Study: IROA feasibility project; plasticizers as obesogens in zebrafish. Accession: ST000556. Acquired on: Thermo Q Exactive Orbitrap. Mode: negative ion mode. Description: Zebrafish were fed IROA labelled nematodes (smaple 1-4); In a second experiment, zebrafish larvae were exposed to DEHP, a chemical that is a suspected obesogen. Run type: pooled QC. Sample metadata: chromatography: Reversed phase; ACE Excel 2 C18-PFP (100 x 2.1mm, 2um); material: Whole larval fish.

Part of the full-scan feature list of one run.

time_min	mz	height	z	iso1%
1.85	392.035	2.8e5	-	-
1.85	436.967	1.8e5	-	-
1.85	116.025	1.7e6	-	-
1.85	90.018	2.9e5	-	-
1.85	407.032	2.8e5	-	-
1.86	196.035	1.1e6	-	-
1.86	397.052	3.3e5	-	-
1.86	154.998	2.9e5	-	-
1.86	391.032	1.5e6	-	-
1.86	85.029	1.1e6	-	-
1.86	112.012	8.7e5	1	8
1.86	194.026	4.8e5	-	-
1.86	390.037	3.8e5	-	-
1.86	207.014	3.6e5	-	-
1.86	427.009	3.3e5	-	-
1.87	130.998	2.7e5	-	-
1.87	190.741	1.0e6	-	-
1.87	90.018	2.4e5	-	-
1.90	219.011	3.4e5	-	-
1.90	72.992	1.7e5	-	-
1.90	259.007	3.1e5	-	-
1.91	217.015	2.1e5	-	-
1.91	408.956	1.6e5	-	-
1.91	213.001	3.5e5	-	-
1.91	302.996	1.1e6	1	10
1.91	274.971	2.6e5	-	-
1.92	88.966	1.6e5	-	-
1.92	72.992	1.6e5	-	-
1.95	89.075	2.2e5	-	-
1.95	88.899	1.8e5	-	-
1.96	90.992	3.2e5	-	-
1.96	89.009	1.6e5	-	-
2.00	89.076	1.5e5	-	-
2.03	89.075	2.0e5	-	-
2.07	89.075	1.8e5	-	-
2.10	88.899	1.5e5	-	-
2.11	89.075	2.2e5	-	-
2.16	89.075	1.5e5	-	-
2.20	152.047	7.7e5	-	-
2.21	89.075	1.8e5	-	-
2.21	88.899	1.6e5	-	-
2.22	165.022	6.5e6	1	5
2.22	135.012	2.4e6	1	4
2.22	124.991	6.1e5	-	-
2.22	277.000	1.8e5	1	9
2.22	138.971	1.7e5	-	-
2.22	122.975	1.7e5	-	-
2.22	108.996	5.1e5	-	-
2.23	130.087	3.3e5	1	7
2.23	233.010	2.2e5	1	8
2.23	149.009	1.8e5	1	4
2.23	255.018	1.7e5	-	-
2.23	89.010	1.6e5	-	-
2.23	96.960	4.5e5	-	-
2.24	117.019	2.6e5	-	-
2.24	121.033	5.8e6	-	-
2.24	120.029	1.9e5	-	-
2.25	72.992	2.4e5	-	-
2.25	89.075	1.5e5	-	-
2.30	88.965	1.6e5	-	-
2.31	89.075	2.2e5	-	-
2.31	88.899	1.8e5	-	-
2.36	88.965	1.5e5	-	-
2.41	89.075	1.9e5	-	-
2.43	88.983	2.7e5	-	-
2.46	88.965	1.5e5	-	-
2.53	89.075	2.1e5	-	-
2.53	220.939	6.2e5	-	-
2.55	136.107	2.4e5	-	-
2.55	89.010	1.7e5	-	-
2.67	89.075	2.0e5	-	-
2.72	89.010	1.7e5	-	-
2.75	88.965	1.7e5	-	-
2.77	90.992	3.3e5	-	-
2.80	89.074	1.6e5	-	-
2.83	89.074	1.7e5	-	-
2.83	88.899	1.7e5	-	-
2.91	89.075	1.8e5	-	-
2.95	89.075	1.6e5	-	-
2.97	89.075	2.0e5	-	-
2.98	88.899	1.7e5	-	-
3.04	88.983	2.7e5	-	-
3.12	89.010	1.8e5	-	-
3.20	88.983	2.7e5	-	-
3.21	88.965	1.8e5	-	-
3.23	89.075	1.8e5	-	-
3.25	156.975	4.6e5	-	-
3.27	90.992	3.1e5	-	-
3.30	89.009	1.7e5	-	-
3.31	89.076	2.1e5	-	-
3.33	89.075	2.4e5	-	-
3.33	88.899	1.8e5	-	-
3.39	89.075	1.7e5	-	-
3.39	88.899	1.7e5	-	-
3.41	186.087	1.3e6	-	-
3.41	180.066	5.5e5	1	11
3.41	254.073	2.3e5	1	6
3.42	88.966	1.5e5	-	-
3.44	89.075	2.1e5	-	-
3.44	88.899	1.5e5	-	-
